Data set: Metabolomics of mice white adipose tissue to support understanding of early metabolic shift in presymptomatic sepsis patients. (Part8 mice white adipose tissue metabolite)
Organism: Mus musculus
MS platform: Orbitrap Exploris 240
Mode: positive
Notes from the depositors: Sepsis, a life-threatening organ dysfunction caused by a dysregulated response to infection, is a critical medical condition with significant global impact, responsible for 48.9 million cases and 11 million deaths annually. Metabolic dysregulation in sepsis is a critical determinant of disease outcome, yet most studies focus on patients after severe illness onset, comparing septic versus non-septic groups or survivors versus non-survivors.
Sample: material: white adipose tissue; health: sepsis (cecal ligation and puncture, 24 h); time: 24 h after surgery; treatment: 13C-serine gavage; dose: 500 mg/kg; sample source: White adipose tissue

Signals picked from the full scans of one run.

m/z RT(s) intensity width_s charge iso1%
189.123 104 1.6e5 4 - -
248.113 104 1.4e6 4 1 12
141.066 104 6.4e5 3 1 9
190.144 104 2.1e5 4 - -
127.073 105 9.7e5 4 - -
80.049 106 1.1e6 9 - -
198.087 107 6.8e5 3 - -
187.108 107 8.2e5 4 1 9
232.129 107 5.2e5 3 1 8
317.193 107 2.6e5 3 - -
201.052 108 2.1e5 3 - -
173.092 108 1.6e5 3 - -
357.250 108 1.6e5 18 - -
127.015 108 1.3e5 3 - -
216.140 109 1.0e6 3 2 19
360.224 109 4.1e5 3 1 24
81.047 109 3.2e5 5 - -
431.273 109 3.1e5 3 - -
229.118 109 2.2e5 3 - -
179.128 109 1.8e5 11 - -
375.709 109 1.3e5 3 - -
324.059 109 7.7e5 3 1 16
253.130 109 2.4e5 3 - -
112.051 109 2.0e5 3 - -
255.098 110 7.5e5 3 1 12
160.133 110 5.8e5 3 1 7
218.011 110 5.4e5 3 - -
123.055 110 5.4e5 4 1 9
369.188 110 1.3e5 3 - -
389.104 111 4.0e5 3 - -
176.165 111 1.8e5 3 - -
177.087 111 3.1e5 2 - -
278.153 111 1.6e5 3 1 26
80.046 112 3.5e5 5 - -
222.112 113 1.1e6 7 1 13
122.071 113 9.9e5 2 - -
144.048 113 3.7e5 2 - -
97.028 113 2.5e5 4 - -
347.204 113 1.5e5 3 - -
104.071 113 4.5e5 3 - -
256.275 113 4.5e5 2 - -
167.091 113 4.4e5 18 1 7
245.113 113 4.0e5 3 - -
289.187 113 2.1e5 3 - -
213.016 113 1.9e5 2 - -
140.143 113 1.8e5 2 - -
173.165 113 1.4e5 3 - -
159.013 113 1.3e5 37 - -
267.137 114 1.2e6 3 1 9
246.156 114 3.9e5 3 - -
180.069 114 1.6e5 4 - -
383.105 114 1.6e5 3 - -
134.081 115 5.7e5 3 - -
185.128 115 3.0e5 6 - -
132.958 116 3.2e5 34 - -
369.250 116 2.5e5 7 1 19
131.118 116 1.3e5 16 - -
84.044 116 7.6e5 4 1 6
145.050 116 4.7e5 6 1 9
158.118 116 1.6e5 4 - -
76.039 117 5.5e5 3 1 8
118.050 117 1.9e5 3 - -
173.092 118 3.3e5 4 1 8
246.181 118 3.1e5 3 - -
78.046 118 2.5e5 3 - -
375.199 118 2.1e5 4 - -
180.087 118 3.5e5 4 - -
85.028 118 1.7e5 5 - -
163.060 118 1.6e5 4 - -
223.148 119 2.4e5 4 - -
118.086 120 1.1e6 7 - -
272.172 120 1.7e5 4 - -
231.170 121 4.9e5 4 - -
130.086 121 3.7e5 4 1 5
264.873 121 2.3e5 14 1 8
263.889 121 2.1e5 12 - -
212.103 121 2.0e5 3 - -
150.969 121 1.5e5 32 - -
388.230 122 5.4e5 4 1 18
233.149 123 2.2e5 3 - -
189.087 124 3.4e5 4 1 12
144.102 124 2.8e5 3 - -
172.060 124 1.8e5 4 - -
102.055 124 1.7e5 4 - -
144.066 125 1.1e6 4 1 7
232.165 125 1.9e5 5 1 7
189.073 126 3.5e5 6 1 6
115.050 126 1.5e5 4 - -
133.061 126 1.4e5 4 - -
208.974 126 1.3e5 4 - -
190.964 126 1.1e6 4 1 6
162.969 126 2.8e5 4 - -
144.958 126 2.6e5 4 - -
308.899 126 2.2e5 6 1 11
233.113 127 1.4e6 3 1 9
264.101 128 2.0e5 3 - -
118.086 129 9.4e5 5 - -
161.131 129 2.1e5 4 - -
146.118 129 2.0e5 18 - -
114.091 130 2.4e5 5 - -
